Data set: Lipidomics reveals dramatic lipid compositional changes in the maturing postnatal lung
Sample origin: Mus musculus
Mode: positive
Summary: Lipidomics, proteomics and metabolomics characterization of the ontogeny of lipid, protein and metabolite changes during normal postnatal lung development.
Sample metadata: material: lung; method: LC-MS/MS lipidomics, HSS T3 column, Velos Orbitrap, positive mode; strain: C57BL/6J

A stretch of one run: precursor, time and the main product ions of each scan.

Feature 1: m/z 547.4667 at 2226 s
       ProductMz    intensity (%)
=================================
         319.213              100
         263.254               96
         237.146               83
         211.114               64
         219.142               30
         311.339               30
         473.449               29
         245.168               26
         135.051               26
         163.146               22

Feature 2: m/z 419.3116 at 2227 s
       ProductMz    intensity (%)
=================================
         275.055              100
         127.095               75
         289.112               23
         293.144               23
          85.089               21
         261.051               20
         141.097               13
         113.080               10
         148.962                6
         279.255                4

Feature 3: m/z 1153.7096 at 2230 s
       ProductMz    intensity (%)
=================================
         846.633              100
        1135.665               56
         845.630               38
         682.599               23
         521.566               22
         847.561               21
         684.650               16
         520.627               16
         650.534               16
         514.832               11

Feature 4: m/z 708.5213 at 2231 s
       ProductMz    intensity (%)
=================================
         184.072              100
         185.075               22
         186.076               11
         124.999                2
         551.321                1
         104.107                1
         155.009                1
         495.266                1
         549.488                1
         193.232                1

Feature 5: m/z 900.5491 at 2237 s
       ProductMz    intensity (%)
=================================
         813.436              100
         485.200               33
         184.072               18
         572.219               10
         509.199                9
         286.987                6
         142.947                4
         711.477                2
         185.077                2
         124.936                2

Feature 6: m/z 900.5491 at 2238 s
       ProductMz    intensity (%)
=================================
         813.452              100
         814.427               27
         286.984               22
         572.260                8
         715.720                7
         882.523                5
         883.677                5
         815.401                3
         840.535                3
         602.561                3

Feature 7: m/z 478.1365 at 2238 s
       ProductMz    intensity (%)
=================================
         461.427              100
         462.225               61
         434.401               22
         430.167               19
         419.189               16
         443.375               13
         363.307               13
         197.099                8
         227.280                8
         463.064                7

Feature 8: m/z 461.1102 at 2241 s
       ProductMz    intensity (%)
=================================
         429.109              100
         443.296               82
         398.449               33
         303.270               25
         442.339               24
         401.205               23
         403.279               16
         452.528               15
         419.408               14
         405.266               13

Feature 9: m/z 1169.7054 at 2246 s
       ProductMz    intensity (%)
=================================
         878.667              100
         716.572               22
        1084.492               11
         850.486                9
         554.648                7
        1083.425                7
         545.289                6
         519.071                6
         910.522                4
        1133.749                4

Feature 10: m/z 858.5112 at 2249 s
       ProductMz    intensity (%)
=================================
         673.495              100
         672.554               19
         671.557               10
         598.488               10
         674.205                3
         597.690                2
         760.619                2
         771.670                1
         184.045                1
         840.666                1

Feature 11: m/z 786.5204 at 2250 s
       ProductMz    intensity (%)
=================================
         184.004              100
         645.455               18
         601.463               11
         768.673                8
         727.517                8
         743.549                5
         769.601                4
         663.589                3
         728.482                3
         590.559                3

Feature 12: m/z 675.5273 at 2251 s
       ProductMz    intensity (%)
=================================
         184.072              100
         185.076               28
         186.076               13
         124.999                4
         104.106                1

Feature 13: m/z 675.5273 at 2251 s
       ProductMz    intensity (%)
=================================
         183.991              100
         185.012               28
         657.505               15
         185.970               14
         616.430                4
         615.652                1
         388.340                1

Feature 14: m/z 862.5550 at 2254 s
       ProductMz    intensity (%)
=================================
         184.072              100
         207.997               17
         679.477               17
         146.981                5
         843.259                5
         198.972                5
         803.490                4
         527.659                4
         120.965                4
         534.064                4

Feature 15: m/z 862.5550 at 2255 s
       ProductMz    intensity (%)
=================================
         844.606              100
         520.587               28
         803.551               22
         677.665               16
         775.399               12
         826.375                9
         788.481                9
         538.547                8
         802.762                6
         845.614                6

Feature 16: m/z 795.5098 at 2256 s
       ProductMz    intensity (%)
=================================
         184.072              100
         313.270               27
         305.978               11
         185.075                9
         385.272                9
         311.234                4
         612.516                4
         359.256                4
         293.221                4
         339.287                4

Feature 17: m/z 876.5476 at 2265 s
       ProductMz    intensity (%)
=================================
         789.474              100
         790.409               30
         691.690               19
         858.635               18
         572.367               11
         577.505               10
         603.562                8
         816.728                6
         817.590                5
         832.841                4

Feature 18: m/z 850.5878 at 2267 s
       ProductMz    intensity (%)
=================================
         183.957              100
         832.521               26
         665.630               10
         763.528                5
         791.690                5
         790.496                5
         833.422                4
         792.665                3
         807.608                3
         651.563                3

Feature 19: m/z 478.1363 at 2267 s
       ProductMz    intensity (%)
=================================
         460.921              100
         433.308               37
         429.056               11
         461.759                9
         459.652                7
         446.093                6
         419.295                6
         396.205                5
         399.300                4
         153.108                4

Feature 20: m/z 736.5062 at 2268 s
       ProductMz    intensity (%)
=================================
         184.052              100
         185.068               18
         718.552               10
         186.069                8
         595.596                5
         551.493                3
         496.419                3
         339.237                3
         719.587                3
         423.052                3

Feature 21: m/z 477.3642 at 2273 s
       ProductMz    intensity (%)
=================================
         459.375              100
         460.353               67
         432.356               56
         417.355               22
         420.378               17
         414.293               16
         419.276               15
         445.086               11
         365.396               10
         389.301               10

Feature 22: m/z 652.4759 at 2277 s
       ProductMz    intensity (%)
=================================
         184.072              100
         185.075               29
         186.076               15
         124.999                2

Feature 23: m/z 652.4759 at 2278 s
       ProductMz    intensity (%)
=================================
         183.989              100
         184.989               32
         185.999               19
         635.472                1
         634.479                1
         589.499                1
         597.297                1

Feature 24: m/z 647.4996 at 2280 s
       ProductMz    intensity (%)
=================================
         183.985              100
         361.210               37
         337.193               19
         629.424               16
         269.175                8
         319.366                5
         277.160                5
         506.505                4
         203.173                4
         185.023                4

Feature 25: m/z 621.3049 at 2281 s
       ProductMz    intensity (%)
=================================
         565.222              100
         509.148               17
         376.996                5
         433.213                3
         591.342                3
         566.070                2
         453.116                2
         335.184                2
         321.025                1
         313.176                1

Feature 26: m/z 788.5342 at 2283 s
       ProductMz    intensity (%)
=================================
         183.999              100
         603.542               95
         647.489               35
         770.574               20
         485.213                7
         184.985                7
         729.525                7
         788.524                6
         513.410                4
         771.560                4

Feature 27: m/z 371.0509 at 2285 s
       ProductMz    intensity (%)
=================================
         328.966              100
         194.992               28
         353.073               26
         259.121               14
         295.054               13
         355.059               12
         311.063                9
         129.092                5
         241.236                5
         268.715                5

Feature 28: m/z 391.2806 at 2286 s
       ProductMz    intensity (%)
=================================
         279.067              100
         148.992               96
         113.064               32
         166.956               17
         261.055               17
          71.067               12
         373.225                6
         374.245                3
         233.150                2
         167.845                2

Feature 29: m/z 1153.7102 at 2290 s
       ProductMz    intensity (%)
=================================
        1135.825              100
         682.603               52
         520.540               47
         844.725               33
         700.619               19
        1135.122               13
         862.545               11
         973.742               10
         845.578               10
         502.530                7

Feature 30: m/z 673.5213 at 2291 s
       ProductMz    intensity (%)
=================================
         184.053              100
         614.409               13
         655.586               10
         387.245                6
         613.410                2
         490.509                2

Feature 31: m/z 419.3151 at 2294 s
       ProductMz    intensity (%)
=================================
         275.079              100
         127.117               52
         293.188               25
         289.132               18
         261.060               16
         148.983               11
         141.131               11
          71.086               10
         113.079                7
         401.368                4

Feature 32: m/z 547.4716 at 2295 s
       ProductMz    intensity (%)
=================================
         313.229              100
         235.101               58
         291.119               56
         239.129               53
         217.179               39
         311.278               30
         135.067               20
         161.160               18
         123.083               17
         137.031               15

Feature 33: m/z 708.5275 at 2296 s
       ProductMz    intensity (%)
=================================
         650.542              100
         183.964               26
         567.528               14
         185.076                8
         663.553                6
         690.428                5
         523.426                4
         651.370                4
         186.120                3
         691.411                3

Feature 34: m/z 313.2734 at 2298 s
       ProductMz    intensity (%)
=================================
         257.287              100
         239.182               91
         123.136               31
         295.224               30
         253.190               29
          95.133               29
         109.134               29
         137.131               20
         271.092               12
         205.083               12

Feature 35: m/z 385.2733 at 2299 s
       ProductMz    intensity (%)
=================================
         367.296              100
         281.011               37
         293.201               27
         147.087               17
         119.036               16
         131.089               16
         145.069               16
         183.053               14
         143.029               14
         121.032               14

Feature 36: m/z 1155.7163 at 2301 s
       ProductMz    intensity (%)
=================================
        1137.789              100
         682.633               17
        1138.895               16
         846.853               13
         826.967               11
         864.553               11
         684.814               10
         753.068               10
         599.281               10
         535.296                9

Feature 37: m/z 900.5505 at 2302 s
       ProductMz    intensity (%)
=================================
         813.416              100
         882.606               42
         814.464               41
         883.795               35
         842.574               23
         840.611               21
         601.580               20
         815.511               20
         715.657               18
         759.473               12

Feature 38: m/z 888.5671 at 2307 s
       ProductMz    intensity (%)
=================================
         485.246              100
         511.243               90
         870.582               78
         703.479               75
         814.520               61
         829.698               55
         584.241               54
         871.490               53
         801.552               36
         790.532               33

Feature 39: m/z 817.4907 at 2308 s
       ProductMz    intensity (%)
=================================
         433.229              100
         184.072               53
         505.228               12
         313.271               10
         385.271                9
         195.001                8
         415.219                7
         185.075                7
         407.252                6
         120.965                4

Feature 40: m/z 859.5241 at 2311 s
       ProductMz    intensity (%)
=================================
         184.072              100
         503.182               55
         599.499               44
         475.211               22
         457.200               20
         367.191               14
         455.184               11
         185.075               11
         543.473               10
         505.199               10

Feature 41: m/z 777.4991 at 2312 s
       ProductMz    intensity (%)
=================================
         184.072              100
         313.272               45
         314.275               32
         386.275               29
         312.238               24
         385.271               22
         311.235               21
         293.223               15
         294.228               13
         185.075               11

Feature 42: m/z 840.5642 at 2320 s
       ProductMz    intensity (%)
=================================
         184.072              100
         437.201               58
         438.204               42
         385.271               29
         510.205               12
         766.429               10
         509.198                9
         313.271                9
         623.495                7
         198.972                7

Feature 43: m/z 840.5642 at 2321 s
       ProductMz    intensity (%)
=================================
         385.254              100
         623.506               27
         655.528               22
         437.183               16
         777.602               15
         438.182               14
         313.239               11
         759.477               10
         822.594               10
         795.510                9

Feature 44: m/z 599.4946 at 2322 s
       ProductMz    intensity (%)
=================================
         314.242              100
         313.249               72
         315.257               64
         599.498               17
         263.223               14
         319.238               12
         312.266                6
         581.369                5
         525.529                5
         163.137                5

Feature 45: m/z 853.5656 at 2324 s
       ProductMz    intensity (%)
=================================
         835.575              100
         469.235               44
         668.658               34
         766.589               28
         389.356               28
         385.278               18
         184.035               18
         779.452               18
         387.290               12
         794.620               12

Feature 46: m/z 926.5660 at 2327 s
       ProductMz    intensity (%)
=================================
         866.420              100
         286.929               65
         909.483               64
         841.593               57
         908.532               56
         840.941               38
         839.489               32
         621.716               28
         732.642               28
         637.689               20

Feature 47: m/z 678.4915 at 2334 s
       ProductMz    intensity (%)
=================================
         184.072              100
         185.075               23
         186.076               11
         124.999                7
          98.984                1
         104.106                1

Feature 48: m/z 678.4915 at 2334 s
       ProductMz    intensity (%)
=================================
         184.013              100
         185.031               27
         186.000               13
         521.559                8
         660.544                4
         661.448                3
         643.421                1
         537.664                1

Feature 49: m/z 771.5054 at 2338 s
       ProductMz    intensity (%)
=================================
         599.491              100
         713.466               69
         753.494               60
         361.315               22
         184.079               22
         598.481               20
         589.550               15
         712.577               12
         597.542               11
         313.268               10

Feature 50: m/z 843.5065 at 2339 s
       ProductMz    intensity (%)
=================================
         339.287              100
         407.252               87
         505.228               81
         120.965               68
         385.271               67
         184.072               53
         459.244               49
         507.243               16
         337.271               15
         195.001               14

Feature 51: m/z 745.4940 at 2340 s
       ProductMz    intensity (%)
=================================
         183.988              100
         573.495               98
         604.537               42
         727.546               41
         434.271               37
         433.386               29
         435.159               27
         686.484               26
         185.215               16
         647.609               15

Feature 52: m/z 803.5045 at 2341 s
       ProductMz    intensity (%)
=================================
         184.072              100
         339.287               24
         185.075               11
         385.271                8
         311.234                7
         293.223                6
         155.009                4
         195.001                4
         337.272                3
         575.478                2

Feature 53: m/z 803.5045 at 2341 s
       ProductMz    intensity (%)
=================================
         785.540              100
         339.217               88
         385.224               70
         184.068               23
         631.573               20
         465.162               18
         293.211               15
         649.518               13
         311.329               12
         337.233               11

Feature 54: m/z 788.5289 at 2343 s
       ProductMz    intensity (%)
=================================
         184.000              100
         603.520               75
         647.539               36
         770.634               17
         184.945               10
         199.033                9
         729.480                9
         604.401                5
         605.538                4
         728.682                3

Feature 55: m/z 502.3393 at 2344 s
       ProductMz    intensity (%)
=================================
         390.217              100
         446.279               33
         334.154               11
         502.340                4
         264.267                1

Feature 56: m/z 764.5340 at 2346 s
       ProductMz    intensity (%)
=================================
         623.484              100
         746.581               23
         184.028               19
         437.216               13
         547.549               11
         579.600                7
         706.518                6
         401.312                5
         185.041                5
         747.570                4

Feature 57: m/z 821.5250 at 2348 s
       ProductMz    intensity (%)
=================================
         339.286              100
         184.072               69
         385.271               27
         311.235               15
         293.223               11
         638.479                5
         159.118                5
         185.074                5
         135.116                5
         227.177                4

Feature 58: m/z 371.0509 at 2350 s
       ProductMz    intensity (%)
=================================
         355.051              100
         328.990               85
         353.041               28
         194.996               24
         259.145               18
         311.104               12
         295.011               11
         147.039                4
         129.066                4
         268.844                4

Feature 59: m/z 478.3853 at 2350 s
       ProductMz    intensity (%)
=================================
         149.022              100
         419.250               98
         184.071               71
         124.999               47
         113.060               44
         110.089               40
          92.990               36
         175.118               36
         183.821               35
         341.829               35

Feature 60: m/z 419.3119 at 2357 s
       ProductMz    intensity (%)
=================================
         275.064              100
         127.042               50
         149.004               24
         293.080               19
          85.081               17
         261.102               11
         289.079                7
         401.328                7
         141.026                6
         225.160                3

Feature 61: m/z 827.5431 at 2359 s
       ProductMz    intensity (%)
=================================
         184.030              100
         810.603               54
         643.542               28
         687.585               27
         597.534               23
         184.987               18
         769.475               16
         598.681                8
         741.474                8
         770.334                6

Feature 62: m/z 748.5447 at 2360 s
       ProductMz    intensity (%)
=================================
         183.942              100
         730.470               12
         496.365               11
         494.375                9
         364.174                8
         689.474                4
         385.273                4
         388.258                3
         607.647                2
         478.339                2

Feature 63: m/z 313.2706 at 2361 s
       ProductMz    intensity (%)
=================================
         239.141              100
         257.207               87
          95.132               35
         295.200               32
         109.057               29
          97.089               24
         281.292               21
          83.118               20
         123.113               18
         137.087               15

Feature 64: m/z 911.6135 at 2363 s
       ProductMz    intensity (%)
=================================
         851.535              100
         911.613               63
         893.586               53
         551.375               34
         505.123               34
         821.471               33
         598.514               33
         651.553               31
         852.564               30
         894.417               27

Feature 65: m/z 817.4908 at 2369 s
       ProductMz    intensity (%)
=================================
         433.230              100
         184.072               33
         313.272               20
         505.229               12
         195.001               11
         415.219               10
         385.271               10
         120.965                5
         487.217                5
         817.493                5

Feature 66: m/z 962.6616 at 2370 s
       ProductMz    intensity (%)
=================================
         693.319              100
         749.329               93
         731.362               79
         637.230               69
         527.273               51
         675.348               46
         619.281               19
         581.206               17
         692.689               16
         583.281               15

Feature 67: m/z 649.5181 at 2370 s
       ProductMz    intensity (%)
=================================
         183.959              100
         363.296               31
         631.414               11
         345.346                2
         455.412                2
         184.802                2
         632.554                2
         365.336                1
         271.225                1
         269.199                1

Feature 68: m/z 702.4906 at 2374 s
       ProductMz    intensity (%)
=================================
         184.072              100
         185.075               26
         186.076               12
         124.999                2
         702.491                2

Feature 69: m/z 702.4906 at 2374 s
       ProductMz    intensity (%)
=================================
         183.975              100
         184.975               29
         540.566               17
         185.965               14
         684.630                6
         364.232                5
         643.297                2
         339.316                2
         642.279                2
         469.381                2

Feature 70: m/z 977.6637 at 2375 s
       ProductMz    intensity (%)
=================================
         959.591              100
         815.500               49
         960.422               45
         821.724               36
         948.418               34
         802.505               26
         575.613               25
         567.114               24
         739.303               23
         783.628               21

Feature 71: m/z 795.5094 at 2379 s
       ProductMz    intensity (%)
=================================
         184.072              100
         313.271               74
         385.270               41
         195.001               38
         311.235               33
         434.233               24
         623.493               17
         293.224               14
         795.517               13
         435.235               12

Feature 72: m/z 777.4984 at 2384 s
       ProductMz    intensity (%)
=================================
         184.072              100
         313.271               36
         185.075               12
         311.235               10
         385.271                9
         293.224                7
         124.999                3
         155.009                3
         777.506                3
         269.225                2

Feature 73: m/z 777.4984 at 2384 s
       ProductMz    intensity (%)
=================================
         759.515              100
         313.218               33
         385.250               33
         184.003               22
         311.222               10
         293.260                9
         449.391                7
         760.285                6
         623.628                3
         185.016                3

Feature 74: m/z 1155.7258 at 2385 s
       ProductMz    intensity (%)
=================================
         702.796              100
         540.635               57
         864.707               57
        1138.620               25
         979.611               21
        1145.789               20
        1126.804               17
         765.780               17
        1095.825               15
         702.144               15

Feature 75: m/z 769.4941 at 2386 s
       ProductMz    intensity (%)
=================================
         457.189              100
         597.422               64
         433.181               62
         751.567               27
         459.265               18
         628.554               16
         431.241               12
         313.361                7
         434.008                7
         183.991                6

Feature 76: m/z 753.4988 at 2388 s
       ProductMz    intensity (%)
=================================
         313.271              100
         361.271               52
         269.224               45
         184.072               41
         287.235               32
         189.162               11
         185.075               10
         155.009                9
         203.177                9
         186.076                9

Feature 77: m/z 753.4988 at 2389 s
       ProductMz    intensity (%)
=================================
         361.248              100
         735.526               79
         313.272               36
         269.261               25
         449.300               13
         287.292                9
         666.530                4
         362.136                3
         343.256                3
         337.355                3

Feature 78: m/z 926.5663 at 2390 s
       ProductMz    intensity (%)
=================================
         866.518              100
         841.495               82
         666.586               78
         286.934               59
         908.519               54
         868.526               50
         732.743               37
         909.582               36
         829.666               35
         867.394               32

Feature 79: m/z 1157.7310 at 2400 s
       ProductMz    intensity (%)
=================================
         703.652              100
        1139.850               91
        1114.144               71
         524.731               68
         542.657               64
         541.483               62
         866.796               60
         921.660               57
         523.720               50
         693.393               44

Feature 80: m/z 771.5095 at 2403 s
       ProductMz    intensity (%)
=================================
         184.072              100
         313.272               21
         599.495               18
         269.225               13
         185.075               13
         434.232               12
         361.270               10
         287.235                8
         588.458                7
         433.231                6

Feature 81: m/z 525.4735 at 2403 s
       ProductMz    intensity (%)
=================================
         212.128              100
         240.157               71
         211.145               63
         507.309               61
         239.145               50
         241.126               32
         213.104               30
         123.044               24
         138.098               19
         109.099               17

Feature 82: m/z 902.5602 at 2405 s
       ProductMz    intensity (%)
=================================
         603.670              100
         815.532               96
         884.559               93
         842.561               58
         885.789               42
         844.450               35
         717.702               31
         816.419               30
         642.520               29
         866.714               23

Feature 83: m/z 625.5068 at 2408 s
       ProductMz    intensity (%)
=================================
         314.256              100
         313.211               64
         339.336               47
         315.314               44
         345.305               40
         340.355               27
         607.345               26
         319.272               23
         341.253               22
         240.175               21

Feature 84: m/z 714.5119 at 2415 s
       ProductMz    intensity (%)
=================================
         183.981              100
         696.417               27
         616.559               24
         714.516               23
         651.380               19
         655.523               17
         573.620               15
         669.356               14
         697.568               13
         457.239               10

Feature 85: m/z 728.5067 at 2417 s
       ProductMz    intensity (%)
=================================
         184.072              100
         185.076               24
         186.076               10
         124.999                7
          98.984                1

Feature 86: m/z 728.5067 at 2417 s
       ProductMz    intensity (%)
=================================
         184.030              100
         185.006               28
         186.030               11
         710.570                4
         669.511                3
         528.358                1
         670.629                1

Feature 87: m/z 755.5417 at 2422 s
       ProductMz    intensity (%)
=================================
         184.072              100
         254.246               81
         681.376               19
         471.176               14
         185.075               14
         195.002               13
         313.271               12
         314.275               11
         598.489               10
         315.274                9

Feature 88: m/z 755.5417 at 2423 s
       ProductMz    intensity (%)
=================================
         614.599              100
         737.532               92
         681.434               40
         598.585               24
         361.238               23
         362.268               23
         337.288               18
         524.527               17
         363.300               16
         339.323               13

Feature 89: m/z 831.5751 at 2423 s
       ProductMz    intensity (%)
=================================
         184.072              100
         283.016               17
         185.075               11
         757.406                4
         549.487                3
         124.999                3
         207.996                2
         797.899                2
         784.494                2
         523.464                2

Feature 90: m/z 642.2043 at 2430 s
       ProductMz    intensity (%)
=================================
         593.134              100
         371.061               60
         597.428               42
         355.045               40
         445.066               32
         223.021               17
         607.036               16
         624.284                5
         388.303                5
         207.028                4

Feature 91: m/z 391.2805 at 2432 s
       ProductMz    intensity (%)
=================================
         148.967              100
         279.068               99
         374.322               39
         113.113               34
         166.971               22
         261.154               18
         373.392               10
         331.278                4
         314.276                4
         342.328                3

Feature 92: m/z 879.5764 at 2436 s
       ProductMz    intensity (%)
=================================
         861.639              100
         738.570               22
         495.423               18
         845.826               12
         819.440               12
         672.748               11
         741.595                9
         338.982                9
         816.523                9
         523.456                8

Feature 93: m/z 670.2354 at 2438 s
       ProductMz    intensity (%)
=================================
         355.022              100
         593.061               89
         371.054               84
         445.130               45
         607.162               21
         223.046               19
         652.500                8
         577.141                7
         429.007                7
         206.985                6

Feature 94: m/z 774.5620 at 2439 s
       ProductMz    intensity (%)
=================================
         183.947              100
         756.530               18
         520.323               12
         496.335                9
         184.782                3
         340.264                2
         339.249                2
         478.347                2
         502.252                2
         757.448                2

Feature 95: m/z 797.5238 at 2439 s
       ProductMz    intensity (%)
=================================
         184.072              100
         185.076               11
         387.286               11
         313.272                7
         339.286                7
         100.111                5
         124.998                3
         369.275                3
         361.273                2
         625.517                2

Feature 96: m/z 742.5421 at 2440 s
       ProductMz    intensity (%)
=================================
         525.461              100
         524.497               33
         523.477               20
         526.100                4
         601.494                1
         183.973                1

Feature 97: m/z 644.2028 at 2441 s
       ProductMz    intensity (%)
=================================
         595.174              100
         373.137               39
         357.040               28
         447.183               24
         371.076               21
         594.548               17
         609.176               15
         355.073               15
         579.087               11
         356.079                9

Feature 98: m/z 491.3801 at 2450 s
       ProductMz    intensity (%)
=================================
         446.343              100
         473.286               90
         474.393               21
         428.375               21
         447.143               14
         239.164               12
         415.041               10
         463.312                7
         433.212                7
         392.014                7

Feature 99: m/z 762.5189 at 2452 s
       ProductMz    intensity (%)
=================================
         184.014              100
         744.567               19
         621.615               18
         577.606                7
         185.041                7
         450.242                6
         626.647                4
         352.399                4
         426.336                4
         476.341                3

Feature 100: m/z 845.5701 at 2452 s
       ProductMz    intensity (%)
=================================
         184.072              100
         339.287               18
         120.965               16
         219.173               16
         185.075               11
         387.287               11
         459.246                8
         507.245                8
         389.300                7
         409.267                7

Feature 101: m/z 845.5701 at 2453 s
       ProductMz    intensity (%)
=================================
         507.253              100
         564.350               70
         632.386               50
         459.220               48
         827.568               43
         509.249               36
         457.216               29
         346.202               25
         184.038               21
         219.066               21

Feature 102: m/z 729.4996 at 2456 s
       ProductMz    intensity (%)
=================================
         184.052              100
         712.546               88
         338.329               74
         573.510               61
         337.267               46
         523.543               14
         713.521               13
         207.995                9
         589.648                8
         313.295                7

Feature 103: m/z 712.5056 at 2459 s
       ProductMz    intensity (%)
=================================
         576.472              100
         449.362               47
         264.244               28
         263.220               27
         376.344               26
         301.320               25
         302.324               24
         375.428               23
         393.298               17
         211.114               17

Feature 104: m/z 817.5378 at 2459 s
       ProductMz    intensity (%)
=================================
         183.956              100
         600.601               41
         736.513               39
         632.636               37
         799.467               28
         576.309               27
         463.268               17
         362.223               14
         461.238               14
         361.390               13

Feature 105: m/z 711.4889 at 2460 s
       ProductMz    intensity (%)
=================================
         575.504              100
         449.253               53
         301.220               42
         375.213               39
         393.204               38
         455.347               33
         319.221               28
         263.231               28
         210.955               26
         245.189               26

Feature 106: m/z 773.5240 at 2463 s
       ProductMz    intensity (%)
=================================
         339.229              100
         183.974               87
         337.261               72
         755.547               72
         601.529               21
         714.491               15
         715.428               13
         737.485               11
         675.548                9
         184.905                8

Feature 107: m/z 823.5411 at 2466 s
       ProductMz    intensity (%)
=================================
         805.604              100
         339.231               56
         387.323               49
         183.962               37
         764.586               32
         587.401               27
         497.414               16
         496.401               14
         586.325               14
         651.582               12

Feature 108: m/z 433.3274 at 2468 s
       ProductMz    intensity (%)
=================================
         289.076              100
         275.046               90
         127.062               59
         141.051               56
          85.071               35
         293.086               24
         307.118               18
          99.082               18
         148.995                9
         388.417                8

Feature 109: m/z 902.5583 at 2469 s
       ProductMz    intensity (%)
=================================
         815.500              100
         287.062               65
         842.536               63
         817.391               58
         603.562               57
         884.647               56
         602.958               29
         623.562               26
         885.745               25
         816.609               25

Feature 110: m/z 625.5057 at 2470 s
       ProductMz    intensity (%)
=================================
         337.263              100
         315.328               70
         607.508               60
         339.349               55
         313.365               52
         314.174               38
         608.361               35
         369.267               30
         345.254               29
         296.232               28

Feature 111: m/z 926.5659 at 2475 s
       ProductMz    intensity (%)
=================================
         286.875              100
         841.361               77
         908.645               45
         866.411               43
         909.395               42
         671.334               24
         666.605               22
         852.546               15
         839.401               14
         618.489               14

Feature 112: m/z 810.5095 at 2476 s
       ProductMz    intensity (%)
=================================
         184.072              100
         625.508               43
         669.540               38
         387.286               21
         651.529                7
         331.260                7
         624.501                5
         339.287                3
         623.496                3
         175.147                3

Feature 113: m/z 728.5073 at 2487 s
       ProductMz    intensity (%)
=================================
         183.995              100
         184.984               23
         669.383               13
         186.063               10
         710.521                3
         587.538                3
         670.496                2
         711.515                1
         390.217                1

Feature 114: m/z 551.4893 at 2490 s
       ProductMz    intensity (%)
=================================
         551.493              100
         238.175               18
         237.130               14
         239.174               13
         266.248                9
         265.310                9
         533.401                7
         477.458                7
         240.184                7
         241.142                6

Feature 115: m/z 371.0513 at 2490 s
       ProductMz    intensity (%)
=================================
         328.998              100
         194.974               33
         353.026               30
         259.186               23
         355.142               20
         295.020               14
         311.004               11
         241.149                8
         146.977                6
         268.981                6

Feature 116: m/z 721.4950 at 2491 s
       ProductMz    intensity (%)
=================================
         184.018              100
         703.512               19
         185.028               16
         496.413               12
         549.638               10
         469.458                7
         497.437                7
         580.545                7
         468.272                7
         704.602                6

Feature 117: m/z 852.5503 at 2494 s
       ProductMz    intensity (%)
=================================
         765.514              100
         667.606               60
         184.007               60
         834.576               59
         549.714               16
         596.244               10
         766.423                9
         711.521                8
         835.613                7
         793.635                6

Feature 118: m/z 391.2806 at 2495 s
       ProductMz    intensity (%)
=================================
         148.905              100
         279.108               92
         113.042               34
         166.936               20
         261.129               13
          71.100               12
         373.345                8
         346.206                4
         374.360                2
         333.165                2
